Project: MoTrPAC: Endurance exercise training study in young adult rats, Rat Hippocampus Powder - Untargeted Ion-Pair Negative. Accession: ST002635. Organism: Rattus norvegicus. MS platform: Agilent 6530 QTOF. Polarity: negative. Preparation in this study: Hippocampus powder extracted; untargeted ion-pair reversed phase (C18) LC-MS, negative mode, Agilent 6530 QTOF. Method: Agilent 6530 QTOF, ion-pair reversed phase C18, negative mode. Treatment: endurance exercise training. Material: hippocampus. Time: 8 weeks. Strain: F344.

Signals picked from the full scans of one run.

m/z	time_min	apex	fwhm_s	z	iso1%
556.309	15.40	2.1e3	10	-	-
1143.581	15.40	1.6e3	6	1	60
484.365	15.40	1.3e3	5	-	-
421.238	15.40	1.1e3	7	-	-
390.313	15.40	1.0e3	29	-	-
957.969	15.40	9.5e2	7	-	-
1075.694	15.41	2.9e3	7	1	46
999.643	15.41	2.8e3	6	1	66
648.250	15.41	2.7e3	7	1	37
1169.596	15.41	1.4e3	4	-	-
1071.678	15.41	1.4e3	4	-	-
610.317	15.41	1.2e3	8	-	-
744.369	15.41	1.2e3	9	-	-
988.158	15.41	1.2e3	11	-	-
832.321	15.41	1.0e3	8	-	-
827.248	15.41	9.4e2	11	-	-
1157.690	15.41	9.0e2	6	-	-
750.318	15.43	2.3e3	8	1	34
395.247	15.43	1.9e3	6	-	-
747.341	15.43	1.7e3	12	1	45
1084.618	15.43	1.6e3	7	1	54
1101.708	15.43	1.3e3	5	1	72
748.550	15.43	1.1e3	5	1	43
835.295	15.43	1.1e3	13	-	-
783.242	15.43	9.5e2	6	-	-
1160.673	15.43	9.0e2	11	-	-
1189.663	15.44	3.8e3	6	1	59
633.353	15.44	3.0e3	9	-	-
729.384	15.44	1.7e3	8	-	-
506.325	15.44	1.7e3	9	-	-
818.205	15.44	1.5e3	11	1	41
566.353	15.44	1.3e3	7	-	-
552.331	15.44	1.2e3	9	-	-
698.262	15.44	1.1e3	5	-	-
774.567	15.44	1.1e3	7	1	69
630.378	15.46	2.4e3	6	1	34
821.434	15.46	2.2e3	5	1	59
933.556	15.46	1.7e3	6	1	74
573.243	15.46	1.5e3	5	-	-
696.375	15.46	1.1e3	8	-	-
335.221	15.46	9.4e2	10	-	-
568.314	15.46	9.3e2	8	-	-
1049.502	15.46	9.1e2	10	1	65
494.215	15.48	3.5e3	6	1	26
677.456	15.48	3.0e3	4	-	-
655.474	15.48	2.8e3	4	1	59
491.239	15.48	2.5e3	6	1	30
678.458	15.48	2.4e3	5	-	-
634.359	15.48	2.2e3	9	-	-
497.189	15.48	1.8e3	5	-	-
579.192	15.48	1.4e3	4	-	-
576.218	15.48	1.3e3	6	-	-
457.401	15.48	1.2e3	6	-	-
907.541	15.48	1.1e3	5	-	-
788.614	15.48	1.1e3	22	-	-
435.254	15.48	9.8e2	8	-	-
681.373	15.49	1.3e3	12	-	-
396.147	15.49	1.1e3	65	-	-
410.162	15.49	1.1e3	31	-	-
1120.670	15.49	9.4e2	5	-	-
693.379	15.49	9.4e2	9	-	-
654.361	15.49	8.9e2	7	-	-
769.277	15.51	3.8e3	6	1	26
854.254	15.51	2.6e3	6	1	27
253.217	15.51	2.2e3	8	-	-
681.323	15.51	2.2e3	5	-	-
984.151	15.51	2.2e3	7	1	42
725.323	15.51	2.0e3	9	-	-
939.231	15.51	1.8e3	6	-	-
1109.185	15.51	1.7e3	6	-	-
1024.210	15.51	1.4e3	5	1	40
678.399	15.51	1.2e3	13	-	-
338.195	15.51	1.2e3	10	-	-
1194.162	15.51	1.1e3	8	-	-
1041.042	15.51	9.1e2	18	-	-
691.215	15.53	2.4e3	7	-	-
608.325	15.53	1.7e3	6	-	-
743.447	15.53	1.4e3	8	1	49
965.538	15.53	9.7e2	5	-	-
707.392	15.53	9.0e2	14	-	-
521.261	15.54	2.8e3	8	-	-
606.240	15.54	2.1e3	6	-	-
579.440	15.54	2.0e3	3	-	-
906.582	15.54	1.3e3	5	-	-
738.429	15.54	1.3e3	7	-	-
527.327	15.54	1.2e3	5	-	-
483.299	15.54	1.2e3	7	-	-
946.152	15.54	1.1e3	9	-	-
537.320	15.54	1.1e3	5	-	-
1031.127	15.54	1.0e3	6	-	-
968.522	15.54	9.6e2	6	-	-
909.558	15.56	2.0e3	6	1	48
861.172	15.56	1.5e3	6	-	-
776.195	15.56	1.4e3	8	-	-
925.546	15.56	1.2e3	6	-	-
994.536	15.56	1.2e3	5	-	-
880.565	15.56	1.1e3	4	-	-
739.435	15.56	1.0e3	4	-	-
722.171	15.56	9.2e2	5	-	-
728.121	15.56	9.0e2	5	-	-
